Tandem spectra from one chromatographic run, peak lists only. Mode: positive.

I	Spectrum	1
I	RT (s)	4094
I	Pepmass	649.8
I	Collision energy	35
m/z        height
232.8      0.504
260.8      0.420
282.6      0.392
459.4      0.502
475.5      0.425
589.4      0.442
590.6      1.000
594.3      0.673
631.5      1.000
641.0      0.840

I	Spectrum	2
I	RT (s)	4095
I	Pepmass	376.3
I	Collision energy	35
m/z        height
113.0      0.135
305.3      0.276
308.4      0.267
313.2      0.170
327.1      0.417
340.4      0.276
341.1      0.450
344.6      0.179
358.1      0.683
359.2      1.000

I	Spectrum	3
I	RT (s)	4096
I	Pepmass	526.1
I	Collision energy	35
m/z        height
181.0      0.307
292.8      0.334
301.0      0.342
327.2      1.000
366.8      0.636
422.5      0.506
480.2      0.625
507.4      0.974
508.3      0.817
509.1      0.463

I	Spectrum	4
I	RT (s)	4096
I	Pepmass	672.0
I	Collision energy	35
m/z        height
353.2      0.214
415.0      0.204
455.2      0.363
511.8      0.184
558.9      0.254
595.5      0.250
623.8      0.202
625.6      0.494
635.4      0.200
653.4      1.000

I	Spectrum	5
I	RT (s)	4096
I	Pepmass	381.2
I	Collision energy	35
m/z        height
281.2      0.048
308.2      0.592
309.1      0.038
321.3      0.042
323.2      0.035
339.9      0.037
345.2      0.045
353.4      0.055
363.3      1.000
364.4      0.083

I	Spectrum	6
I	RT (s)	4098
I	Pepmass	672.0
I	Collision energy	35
m/z        height
221.1      0.329
316.2      0.275
415.2      0.306
454.8      0.280
512.9      0.522
627.5      0.513
636.4      0.389
642.4      0.284
651.1      0.403
653.4      1.000

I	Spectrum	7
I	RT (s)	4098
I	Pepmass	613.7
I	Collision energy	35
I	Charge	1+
m/z        height
306.7      0.508
308.9      0.758
349.2      0.375
440.4      0.330
499.7      0.364
567.8      0.467
572.7      0.373
577.6      0.323
595.5      0.402
596.3      1.000

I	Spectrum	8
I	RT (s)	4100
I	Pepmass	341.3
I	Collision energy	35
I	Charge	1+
m/z        height
307.2      0.049
325.2      1.000

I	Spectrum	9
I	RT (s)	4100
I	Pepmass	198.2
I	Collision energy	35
m/z        height
68.9       0.532
80.8       0.618
82.9       0.968
93.0       0.483
94.9       0.591
96.9       1.000
99.9       0.446
107.0      0.642
111.0      0.440
121.0      0.592

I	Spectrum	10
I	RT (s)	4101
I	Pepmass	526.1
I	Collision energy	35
m/z        height
241.9      0.378
367.2      0.360
385.2      0.598
452.2      0.215
473.0      0.198
480.3      0.233
485.1      0.251
507.3      0.446
508.3      1.000
509.4      0.503

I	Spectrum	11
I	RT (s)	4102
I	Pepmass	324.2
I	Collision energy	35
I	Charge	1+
m/z        height
212.0      0.037
268.1      1.000

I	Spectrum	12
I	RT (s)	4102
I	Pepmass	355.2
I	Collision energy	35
m/z        height
314.0      0.293
319.2      0.054
327.1      0.032
331.7      0.065
337.2      1.000

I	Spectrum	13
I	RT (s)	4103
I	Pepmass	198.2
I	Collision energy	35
m/z        height
68.8       0.423
80.9       0.463
82.8       1.000
92.9       0.381
94.9       0.507
97.0       0.881
107.0      0.560
114.0      0.416
120.9      0.458
128.0      0.331

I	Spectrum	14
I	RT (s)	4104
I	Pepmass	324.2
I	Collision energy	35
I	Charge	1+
m/z        height
212.1      0.032
268.1      1.000

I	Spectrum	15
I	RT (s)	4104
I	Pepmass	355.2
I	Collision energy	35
m/z        height
243.3      0.039
266.9      0.042
313.7      0.350
314.4      0.032
319.1      0.045
327.1      0.037
331.4      0.046
337.2      1.000

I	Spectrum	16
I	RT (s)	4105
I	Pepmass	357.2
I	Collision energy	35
m/z        height
245.3      0.031
263.3      0.037
315.8      0.056
321.3      0.083
339.2      1.000

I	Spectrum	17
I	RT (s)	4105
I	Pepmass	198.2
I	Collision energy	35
m/z        height
68.8       0.444
80.9       0.540
82.9       1.000
92.9       0.407
94.8       0.574
96.9       0.966
99.9       0.335
107.0      0.614
114.0      0.372
120.9      0.617

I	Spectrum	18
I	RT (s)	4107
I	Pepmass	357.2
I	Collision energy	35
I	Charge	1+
m/z        height
315.7      0.056
321.2      0.073
339.2      1.000

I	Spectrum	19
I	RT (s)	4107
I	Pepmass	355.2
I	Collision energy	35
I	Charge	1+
m/z        height
243.3      0.033
297.2      0.030
309.3      0.032
313.2      0.055
313.9      0.323
319.2      0.040
331.8      0.058
337.3      1.000

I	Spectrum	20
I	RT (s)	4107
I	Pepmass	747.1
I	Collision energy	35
m/z        height
265.2      0.260
455.0      0.096
548.2      0.271
569.8      0.135
611.3      0.108
702.2      0.110
710.0      0.235
727.5      0.139
729.1      1.000
738.3      0.301

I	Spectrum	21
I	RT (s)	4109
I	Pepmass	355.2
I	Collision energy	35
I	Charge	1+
m/z        height
245.2      0.034
315.8      0.042
321.3      0.056
339.2      1.000

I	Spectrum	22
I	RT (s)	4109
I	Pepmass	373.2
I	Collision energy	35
m/z        height
159.1      0.052
279.3      0.106
281.2      0.076
327.2      0.215
331.5      0.041
335.5      0.047
337.3      0.206
355.2      1.000
356.2      0.050
357.1      0.073

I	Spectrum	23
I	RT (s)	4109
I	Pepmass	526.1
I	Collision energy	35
m/z        height
367.2      0.230
385.2      0.191
407.4      0.236
410.1      0.209
489.1      0.223
498.2      0.241
507.7      1.000
508.6      0.666
509.3      0.398
517.5      0.297

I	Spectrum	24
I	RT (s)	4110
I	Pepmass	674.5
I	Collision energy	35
m/z        height
314.3      0.681
411.5      0.543
505.0      0.723
545.8      0.513
610.0      0.760
628.1      0.936
638.3      0.555
642.2      0.444
655.9      0.524
656.9      1.000

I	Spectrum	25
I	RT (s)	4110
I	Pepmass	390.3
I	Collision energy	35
m/z        height
323.1      0.050
337.2      0.036
341.3      1.000
354.5      0.123
355.1      0.219
359.0      0.151
371.9      0.066
372.7      0.152

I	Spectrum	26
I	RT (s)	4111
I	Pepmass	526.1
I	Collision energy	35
m/z        height
195.7      0.517
283.1      0.647
327.4      0.484
385.4      0.427
451.3      0.563
458.6      0.447
484.5      1.000
507.4      0.515
508.2      0.461
509.2      0.861

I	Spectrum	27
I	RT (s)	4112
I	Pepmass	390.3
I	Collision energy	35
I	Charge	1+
m/z        height
323.0      0.062
337.3      0.064
341.3      1.000
355.2      0.173
359.1      0.101
372.3      0.176
373.2      0.118

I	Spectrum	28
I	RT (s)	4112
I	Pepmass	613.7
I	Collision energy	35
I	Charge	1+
m/z        height
305.4      0.477
307.3      1.000
349.3      0.621
455.3      0.365
473.3      0.359
526.7      0.394
567.1      0.504
577.2      0.561
595.4      0.677
606.2      0.369

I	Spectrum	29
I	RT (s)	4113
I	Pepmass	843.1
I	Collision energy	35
m/z        height
396.4      0.420
521.1      0.362
654.9      1.000
677.4      0.362
711.6      0.716
792.4      0.391
807.3      0.632
822.3      0.354
824.8      0.625
825.4      0.425

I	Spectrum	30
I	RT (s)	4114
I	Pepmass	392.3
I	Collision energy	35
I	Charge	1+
m/z        height
149.0      1.000
149.9      0.460
166.9      0.241
167.9      0.133
280.1      0.208
342.9      0.542
356.9      0.313
360.8      0.171
374.2      0.555
375.1      0.279

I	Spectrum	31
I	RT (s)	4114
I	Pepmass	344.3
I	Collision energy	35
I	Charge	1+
m/z        height
295.2      0.041
308.3      0.039
326.3      1.000
327.1      0.070

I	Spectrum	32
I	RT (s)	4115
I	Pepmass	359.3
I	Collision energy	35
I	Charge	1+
m/z        height
247.2      0.038
251.2      0.062
265.1      0.059
313.1      0.046
323.2      0.258
341.2      1.000
341.9      0.034
344.3      0.049

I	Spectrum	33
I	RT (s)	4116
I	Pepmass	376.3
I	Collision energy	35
m/z        height
280.9      0.098
305.7      0.172
309.2      0.165
317.4      0.105
330.1      0.108
334.5      0.106
341.2      1.000
347.9      0.241
358.2      0.426
359.2      0.605

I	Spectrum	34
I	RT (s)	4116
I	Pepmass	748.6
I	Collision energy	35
m/z        height
338.3      0.248
441.4      0.137
546.3      0.229
613.5      0.198
707.0      0.126
712.4      0.127
730.1      1.000
731.2      0.522
738.6      0.137
748.6      0.199

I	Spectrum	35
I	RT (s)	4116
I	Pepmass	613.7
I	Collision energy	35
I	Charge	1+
m/z        height
305.4      0.467
306.7      1.000
307.5      0.632
350.3      0.434
379.1      0.480
455.2      0.969
473.5      0.773
549.4      0.375
574.1      0.568
596.2      0.991

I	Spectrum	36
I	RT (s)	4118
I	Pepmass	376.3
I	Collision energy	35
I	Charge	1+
m/z        height
305.3      0.325
308.2      0.208
313.3      0.274
333.2      0.187
334.8      0.392
340.5      0.375
341.4      0.667
345.0      0.248
358.2      0.611
359.1      1.000

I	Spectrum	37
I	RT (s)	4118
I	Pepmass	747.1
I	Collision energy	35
m/z        height
413.2      0.815
548.4      0.561
572.4      0.536
587.2      0.678
588.2      0.616
702.6      0.779
706.8      0.889
711.2      0.438
727.9      0.454
728.8      1.000

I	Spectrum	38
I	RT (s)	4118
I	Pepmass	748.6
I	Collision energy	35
m/z        height
433.2      0.415
435.2      0.429
569.5      0.725
571.2      0.421
584.2      0.615
701.7      0.512
717.1      1.000
730.1      0.735
736.6      0.444
738.8      0.904

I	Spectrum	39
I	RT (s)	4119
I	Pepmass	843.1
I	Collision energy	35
m/z        height
586.4      0.191
591.4      0.231
611.2      0.114
742.6      0.159
746.6      0.313
772.4      0.178
794.5      0.121
798.9      0.419
800.6      1.000
824.2      0.499

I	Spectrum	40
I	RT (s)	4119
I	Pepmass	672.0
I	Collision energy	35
m/z        height
266.9      0.267
381.5      0.359
411.0      0.246
455.2      0.515
517.4      0.282
611.2      0.494
653.7      0.651
654.4      1.000
662.4      0.447
671.7      0.304

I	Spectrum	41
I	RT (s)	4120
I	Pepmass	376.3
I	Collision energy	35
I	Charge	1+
m/z        height
137.1      0.165
282.2      0.145
305.4      0.533
313.0      0.229
326.9      0.414
340.2      0.139
341.2      0.733
344.5      0.143
358.1      0.444
359.1      1.000

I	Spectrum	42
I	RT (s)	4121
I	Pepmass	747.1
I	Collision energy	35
m/z        height
241.0      0.355
503.3      0.339
588.2      1.000
596.2      0.264
644.6      0.562
659.4      0.281
728.7      0.589
729.4      0.278
730.1      0.430
746.7      0.489

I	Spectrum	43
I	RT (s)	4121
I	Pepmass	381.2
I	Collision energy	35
m/z        height
136.9      0.047
308.3      0.449
321.2      0.032
335.1      0.037
339.4      0.069
345.2      0.072
353.5      0.046
354.2      0.032
363.2      1.000
364.3      0.061

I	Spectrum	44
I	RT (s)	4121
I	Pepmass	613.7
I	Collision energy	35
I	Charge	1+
m/z        height
265.1      0.296
305.4      0.335
306.6      0.986
307.4      1.000
349.7      0.337
504.6      0.286
551.5      0.374
564.9      0.645
595.3      0.765
596.2      0.375

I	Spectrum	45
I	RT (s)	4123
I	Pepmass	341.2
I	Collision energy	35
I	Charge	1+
m/z        height
307.3      0.036
325.2      1.000

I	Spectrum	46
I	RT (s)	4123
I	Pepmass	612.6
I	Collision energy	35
m/z        height
305.4      0.875
308.4      0.272
397.1      0.253
541.2      0.253
556.8      0.299
566.7      0.462
568.0      0.343
594.3      1.000
595.3      0.739
604.8      0.385

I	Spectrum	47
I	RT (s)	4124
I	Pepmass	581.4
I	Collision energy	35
m/z        height
220.9      0.115
228.9      0.222
239.4      0.139
314.8      0.141
347.2      0.127
439.5      0.125
536.3      0.129
550.7      0.307
563.0      1.000
564.3      0.200

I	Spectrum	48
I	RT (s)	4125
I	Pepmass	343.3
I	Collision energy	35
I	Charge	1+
m/z        height
307.3      0.032
325.2      1.000

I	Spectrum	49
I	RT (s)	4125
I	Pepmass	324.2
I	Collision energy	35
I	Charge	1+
m/z        height
268.1      1.000

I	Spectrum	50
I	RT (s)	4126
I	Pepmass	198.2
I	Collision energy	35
m/z        height
68.8       0.537
80.9       0.580
82.9       1.000
92.9       0.385
94.9       0.571
96.9       0.944
107.0      0.746
110.9      0.340
120.9      0.565
128.0      0.333

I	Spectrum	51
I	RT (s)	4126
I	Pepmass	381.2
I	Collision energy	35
m/z        height
220.9      0.036
283.1      0.044
307.3      0.048
308.3      0.629
321.2      0.043
323.1      0.042
335.3      0.073
339.9      0.057
353.4      0.054
363.2      1.000

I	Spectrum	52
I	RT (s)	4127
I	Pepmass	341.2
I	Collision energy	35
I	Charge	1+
m/z        height
307.3      0.034
325.2      1.000

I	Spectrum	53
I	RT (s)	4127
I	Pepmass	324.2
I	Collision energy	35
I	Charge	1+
m/z        height
212.1      0.032
268.1      1.000

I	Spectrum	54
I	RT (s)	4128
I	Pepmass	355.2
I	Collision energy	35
m/z        height
313.8      0.326
319.2      0.035
327.2      0.039
331.6      0.064
337.3      1.000

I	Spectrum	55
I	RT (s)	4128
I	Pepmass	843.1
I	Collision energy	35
m/z        height
315.4      0.324
451.1      1.000
488.7      0.203
714.9      0.285
747.0      0.217
805.1      0.351
806.1      0.346
806.9      0.555
816.7      0.740
823.6      0.246

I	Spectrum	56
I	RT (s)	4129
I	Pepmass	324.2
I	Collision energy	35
m/z        height
212.0      0.035
268.1      1.000

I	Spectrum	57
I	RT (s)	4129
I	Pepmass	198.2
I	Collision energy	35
m/z        height
68.9       0.497
80.9       0.538
82.8       1.000
93.0       0.489
94.9       0.516
96.9       0.956
106.9      0.583
110.9      0.332
120.9      0.505
128.1      0.256

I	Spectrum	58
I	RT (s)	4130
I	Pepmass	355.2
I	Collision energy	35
m/z        height
261.3      0.033
313.7      0.329
337.3      1.000

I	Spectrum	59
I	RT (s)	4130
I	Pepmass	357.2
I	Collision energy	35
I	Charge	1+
m/z        height
245.1      0.032
321.3      0.086
339.2      1.000

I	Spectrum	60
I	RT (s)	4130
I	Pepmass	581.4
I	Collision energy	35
m/z        height
341.8      0.480
493.4      0.276
494.2      0.229
498.6      0.211
523.3      0.198
542.9      0.302
557.2      0.312
563.1      0.869
564.3      1.000
573.0      0.494

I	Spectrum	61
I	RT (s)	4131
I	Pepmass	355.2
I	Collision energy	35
m/z        height
309.2      0.037
313.7      0.414
327.2      0.036
331.4      0.043
337.2      1.000

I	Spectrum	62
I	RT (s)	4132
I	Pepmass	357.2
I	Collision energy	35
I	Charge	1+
m/z        height
245.2      0.031
263.2      0.051
315.7      0.035
321.3      0.076
339.2      1.000

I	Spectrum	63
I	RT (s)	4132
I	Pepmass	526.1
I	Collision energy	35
m/z        height
205.1      0.175
301.2      0.172
302.1      0.188
327.2      1.000
407.4      0.171
409.8      0.386
451.7      0.435
507.3      0.562
508.8      0.761
525.8      0.304

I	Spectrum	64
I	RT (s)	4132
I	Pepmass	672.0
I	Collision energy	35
m/z        height
300.0      0.325
338.9      0.343
369.3      0.310
397.3      0.295
432.0      0.558
513.0      0.532
567.2      0.302
627.0      0.295
653.3      1.000
654.4      0.450

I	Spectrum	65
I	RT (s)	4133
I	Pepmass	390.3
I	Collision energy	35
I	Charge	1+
m/z        height
306.1      0.050
341.3      1.000
354.4      0.051
355.2      0.183
358.6      0.031
359.2      0.105
372.1      0.035
373.0      0.208

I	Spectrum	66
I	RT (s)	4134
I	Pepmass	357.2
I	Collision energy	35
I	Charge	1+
m/z        height
245.3      0.033
315.7      0.037
321.2      0.104
339.2      1.000

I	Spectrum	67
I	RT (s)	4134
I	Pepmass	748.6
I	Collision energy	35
m/z        height
340.1      0.758
443.2      0.370
462.5      0.461
574.3      0.363
681.8      0.474
703.8      0.703
711.8      1.000
716.5      0.484
728.2      0.365
748.8      0.384

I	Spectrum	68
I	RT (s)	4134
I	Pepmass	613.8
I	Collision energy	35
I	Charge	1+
m/z        height
305.2      0.878
307.2      0.746
415.3      0.644
455.0      0.874
559.9      0.489
579.2      0.490
588.8      0.841
595.0      0.900
595.8      0.898
613.5      1.000

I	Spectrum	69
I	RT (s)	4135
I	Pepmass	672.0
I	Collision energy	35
m/z        height
368.9      0.374
397.2      0.395
455.2      1.000
513.4      0.519
524.2      0.446
567.1      0.802
600.6      0.696
610.4      0.434
625.6      0.649
655.4      0.466

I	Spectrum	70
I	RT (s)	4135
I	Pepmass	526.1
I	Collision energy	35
m/z        height
220.7      0.304
327.2      0.781
351.1      0.308
367.0      0.766
434.4      0.411
485.2      0.403
489.2      0.470
507.5      0.596
508.6      0.579
509.3      1.000

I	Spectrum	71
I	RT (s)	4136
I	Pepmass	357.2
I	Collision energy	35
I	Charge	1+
m/z        height
210.9      0.042
251.3      0.077
265.2      0.048
305.2      0.032
313.4      0.057
317.8      0.038
323.2      0.185
341.2      1.000
344.1      0.040

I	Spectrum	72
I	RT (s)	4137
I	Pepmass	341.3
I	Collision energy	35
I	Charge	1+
m/z        height
300.6      0.056
324.2      1.000
325.2      0.067

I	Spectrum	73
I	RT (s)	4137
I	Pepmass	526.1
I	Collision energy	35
m/z        height
220.9      0.556
279.2      0.440
282.4      0.343
309.2      0.489
327.3      0.369
353.2      0.533
368.4      0.706
507.3      0.673
508.5      0.990
509.4      1.000

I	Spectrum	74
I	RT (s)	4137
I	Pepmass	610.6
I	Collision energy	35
m/z        height
262.2      0.440
354.8      0.564
423.5      0.305
463.2      0.295
480.5      0.314
482.5      0.354
509.5      0.315
592.1      0.481
593.1      1.000
601.2      0.282

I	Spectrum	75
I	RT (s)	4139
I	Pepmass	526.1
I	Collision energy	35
m/z        height
177.0      0.274
265.0      0.306
283.2      0.369
311.3      0.407
357.0      0.333
367.2      0.333
385.3      1.000
507.2      0.601
508.5      0.359
509.2      0.934

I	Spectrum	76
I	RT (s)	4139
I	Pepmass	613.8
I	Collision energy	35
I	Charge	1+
m/z        height
267.2      0.357
305.4      0.322
307.2      0.276
397.7      0.200
415.2      0.351
486.8      0.273
577.0      0.246
586.7      0.590
595.4      1.000
596.3      0.867

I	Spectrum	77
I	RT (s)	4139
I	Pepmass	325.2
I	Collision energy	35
m/z        height
247.2      0.055
265.3      0.050
268.2      0.402
269.1      1.000
283.6      0.033
289.2      0.033
306.6      0.033
307.2      0.219

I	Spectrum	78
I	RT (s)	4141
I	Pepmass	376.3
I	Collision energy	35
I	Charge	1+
m/z        height
277.1      0.177
305.3      0.614
308.3      0.233
313.1      0.413
334.7      0.211
340.3      0.160
341.2      1.000
355.2      0.180
358.4      0.958
359.2      0.908

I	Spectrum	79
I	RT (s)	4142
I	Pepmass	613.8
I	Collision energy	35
m/z        height
248.0      0.242
305.6      0.440
307.1      0.646
307.8      0.398
455.0      0.306
483.5      0.352
568.6      0.831
595.3      0.486
596.3      1.000
613.5      0.245

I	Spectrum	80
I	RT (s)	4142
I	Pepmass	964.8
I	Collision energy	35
m/z        height
929.2      0.693
946.9      1.000

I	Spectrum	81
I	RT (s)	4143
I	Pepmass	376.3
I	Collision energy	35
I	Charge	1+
m/z        height
291.1      0.251
305.4      0.311
308.5      0.199
327.2      0.476
331.3      0.185
334.9      0.477
341.2      0.612
345.1      0.170
358.3      1.000
359.2      0.826

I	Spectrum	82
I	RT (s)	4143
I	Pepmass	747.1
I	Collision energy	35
m/z        height
351.1      0.234
384.5      0.274
415.1      0.253
693.1      0.307
700.0      0.248
701.6      0.292
702.5      0.254
710.7      0.604
713.5      0.488
729.3      1.000

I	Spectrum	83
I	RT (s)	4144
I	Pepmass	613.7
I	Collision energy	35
m/z        height
306.2      0.709
307.3      1.000
349.3      0.457
415.2      0.559
455.2      0.542
553.5      0.448
567.2      0.473
568.3      0.490
571.8      0.489
594.9      0.523

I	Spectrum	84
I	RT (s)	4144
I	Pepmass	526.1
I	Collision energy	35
m/z        height
221.1      0.682
351.3      0.413
367.0      0.500
385.3      0.403
398.2      0.470
437.5      0.641
471.3      0.559
489.6      0.783
508.3      1.000
509.2      0.780

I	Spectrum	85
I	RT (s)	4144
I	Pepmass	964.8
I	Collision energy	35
m/z        height
551.2      0.134
611.5      0.261
653.4      0.521
664.8      0.233
685.7      0.134
900.5      0.158
918.6      0.257
928.6      0.470
942.1      1.000
946.9      0.469

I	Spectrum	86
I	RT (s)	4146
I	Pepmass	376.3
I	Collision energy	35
m/z        height
305.5      0.428
308.5      0.206
313.1      0.112
327.1      0.262
335.0      0.257
340.7      0.226
341.4      0.796
355.1      0.264
358.3      1.000
359.1      0.836

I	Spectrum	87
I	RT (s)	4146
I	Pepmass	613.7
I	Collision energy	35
m/z        height
306.4      0.759
307.5      0.743
349.5      0.442
397.0      0.573
415.2      0.670
427.2      0.555
455.3      0.527
578.2      0.373
595.1      1.000
596.1      0.406

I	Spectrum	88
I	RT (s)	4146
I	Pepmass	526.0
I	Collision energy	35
m/z        height
327.1      0.926
343.4      0.458
465.3      0.822
467.5      0.504
479.5      0.582
484.8      0.630
490.2      0.421
507.2      0.995
508.2      0.914
509.2      1.000

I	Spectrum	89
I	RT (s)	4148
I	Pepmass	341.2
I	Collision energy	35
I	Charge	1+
m/z        height
307.1      0.033
325.2      1.000

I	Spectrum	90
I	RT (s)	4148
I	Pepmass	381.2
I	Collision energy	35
m/z        height
249.4      0.039
293.3      0.038
308.3      0.462
321.2      0.053
323.3      0.055
335.2      0.073
340.0      0.059
353.4      0.058
363.2      1.000
364.1      0.062

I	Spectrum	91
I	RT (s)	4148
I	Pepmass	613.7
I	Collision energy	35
m/z        height
193.3      0.275
305.5      0.316
307.4      0.837
308.5      0.347
349.6      0.605
455.2      0.594
520.1      0.545
556.2      0.476
581.5      0.424
595.3      1.000

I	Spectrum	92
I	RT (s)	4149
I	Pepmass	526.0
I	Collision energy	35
m/z        height
162.0      0.407
367.0      1.000
393.4      0.305
451.1      0.738
456.9      0.433
465.2      0.416
466.1      0.323
507.4      0.539
508.2      0.743
509.3      0.539

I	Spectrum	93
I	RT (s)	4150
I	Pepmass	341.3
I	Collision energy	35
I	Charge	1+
m/z        height
325.2      1.000

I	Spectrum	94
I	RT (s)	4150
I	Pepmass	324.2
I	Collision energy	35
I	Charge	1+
m/z        height
212.1      0.034
268.1      1.000

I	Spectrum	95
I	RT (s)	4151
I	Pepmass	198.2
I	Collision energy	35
m/z        height
68.8       0.529
80.9       0.568
82.8       0.927
92.9       0.458
94.9       0.582
96.8       1.000
106.8      0.688
110.9      0.357
114.0      0.336
121.0      0.450

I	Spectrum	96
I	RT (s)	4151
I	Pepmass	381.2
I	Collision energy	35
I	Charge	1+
m/z        height
283.0      0.037
308.3      0.526
321.3      0.035
335.2      0.039
337.2      0.039
345.2      0.037
353.3      0.048
363.1      1.000
364.3      0.065
371.7      0.043

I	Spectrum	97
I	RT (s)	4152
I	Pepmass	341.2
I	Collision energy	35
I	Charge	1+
m/z        height
307.2      0.053
325.2      1.000

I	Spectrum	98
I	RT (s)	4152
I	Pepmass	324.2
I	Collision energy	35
m/z        height
212.0      0.036
268.2      1.000

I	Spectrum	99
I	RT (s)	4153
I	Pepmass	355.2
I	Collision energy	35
m/z        height
243.1      0.041
297.2      0.034
313.7      0.351
319.2      0.062
331.8      0.073
337.2      1.000

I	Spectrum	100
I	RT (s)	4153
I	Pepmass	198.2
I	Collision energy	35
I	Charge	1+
m/z        height
68.9       0.455
80.9       0.410
82.8       1.000
95.0       0.396
97.0       0.794
100.0      0.303
106.9      0.534
111.0      0.343
114.0      0.300
121.0      0.353

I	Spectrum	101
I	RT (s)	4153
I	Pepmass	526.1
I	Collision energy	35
m/z        height
179.3      0.341
288.8      0.282
309.1      0.327
327.4      1.000
337.3      0.261
384.9      0.334
467.4      0.272
507.2      0.803
508.2      0.571
509.2      0.639

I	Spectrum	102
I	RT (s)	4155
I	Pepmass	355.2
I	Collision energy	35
m/z        height
261.2      0.032
313.2      0.036
313.9      0.306
319.3      0.040
327.2      0.039
331.6      0.038
337.2      1.000

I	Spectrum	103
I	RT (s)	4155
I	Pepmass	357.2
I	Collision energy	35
m/z        height
315.9      0.051
321.2      0.078
339.2      1.000

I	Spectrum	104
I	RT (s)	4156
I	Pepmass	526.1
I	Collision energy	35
m/z        height
287.0      0.289
293.2      0.272
309.3      0.428
327.2      0.330
341.3      0.402
367.0      1.000
385.5      0.398
465.4      0.278
507.1      0.520
508.4      0.926

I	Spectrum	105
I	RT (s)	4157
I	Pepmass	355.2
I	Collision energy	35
m/z        height
313.7      0.336
327.2      0.039
331.6      0.033
337.2      1.000

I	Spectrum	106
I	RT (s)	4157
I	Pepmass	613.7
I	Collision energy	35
m/z        height
295.2      0.523
305.5      0.422
307.2      0.429
349.5      1.000
455.3      0.538
524.4      0.560
569.5      0.599
586.1      0.537
595.3      0.477
613.4      0.746

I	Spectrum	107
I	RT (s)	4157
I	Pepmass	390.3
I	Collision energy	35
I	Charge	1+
m/z        height
341.2      1.000
354.3      0.046
355.3      0.136
359.0      0.138
372.3      0.139
373.1      0.148

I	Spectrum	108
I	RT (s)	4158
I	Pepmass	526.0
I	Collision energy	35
m/z        height
293.2      0.300
359.5      0.402
367.3      0.872
462.9      0.293
467.4      0.355
482.1      0.289
485.0      0.241
507.3      0.646
508.2      1.000
509.3      0.512

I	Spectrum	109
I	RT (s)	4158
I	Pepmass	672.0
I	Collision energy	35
m/z        height
351.2      0.648
371.1      0.495
381.3      0.440
455.2      0.783
523.3      0.461
567.6      0.540
583.4      0.454
604.9      1.000
635.6      0.448
671.6      0.441

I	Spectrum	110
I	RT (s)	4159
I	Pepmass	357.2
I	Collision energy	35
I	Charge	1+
m/z        height
263.3      0.045
283.2      0.030
315.6      0.070
321.1      0.107
339.3      1.000

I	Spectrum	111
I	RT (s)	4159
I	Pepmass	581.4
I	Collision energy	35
m/z        height
285.3      0.236
521.9      0.198
535.0      0.263
537.2      0.163
539.9      0.440
540.7      0.260
563.2      1.000
564.3      0.661
577.5      0.207
581.3      0.301

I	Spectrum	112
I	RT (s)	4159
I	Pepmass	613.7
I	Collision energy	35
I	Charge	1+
m/z        height
305.6      0.374
307.5      1.000
309.4      0.272
349.3      0.365
397.2      0.332
455.3      0.533
466.2      0.329
525.5      0.293
595.2      0.654
596.0      0.743

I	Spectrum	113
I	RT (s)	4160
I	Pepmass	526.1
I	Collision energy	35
m/z        height
227.3      0.385
327.1      0.671
341.3      0.369
367.2      0.839
389.1      0.366
405.0      0.409
468.0      0.372
507.3      0.799
508.2      1.000
509.5      0.754

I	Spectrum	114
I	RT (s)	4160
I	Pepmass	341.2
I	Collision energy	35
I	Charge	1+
m/z        height
135.0      0.038
146.7      0.033
248.2      0.033
324.3      1.000
325.2      0.070

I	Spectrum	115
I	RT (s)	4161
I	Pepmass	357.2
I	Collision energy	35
m/z        height
245.2      0.034
263.2      0.035
321.2      0.109
339.2      1.000

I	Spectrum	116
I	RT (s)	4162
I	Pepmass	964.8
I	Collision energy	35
m/z        height
357.0      0.456
404.4      0.369
904.9      0.476
906.9      0.392
909.5      0.729
928.9      0.700
949.0      1.000

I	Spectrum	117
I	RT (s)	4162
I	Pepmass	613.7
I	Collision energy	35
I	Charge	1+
m/z        height
305.4      0.533
306.3      0.579
307.2      0.915
349.3      0.503
353.2      0.576
385.2      0.563
415.4      0.582
455.3      0.634
595.4      1.000
596.3      0.491

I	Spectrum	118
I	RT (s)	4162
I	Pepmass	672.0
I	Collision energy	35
m/z        height
227.0      0.535
283.1      0.387
308.8      1.000
318.1      0.587
484.6      0.370
522.6      0.412
613.3      0.687
640.5      0.872
653.3      0.654
663.2      0.407

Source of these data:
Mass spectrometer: LTQ-FT (Thermo Fisher Scientific)
This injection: blank injection
Title: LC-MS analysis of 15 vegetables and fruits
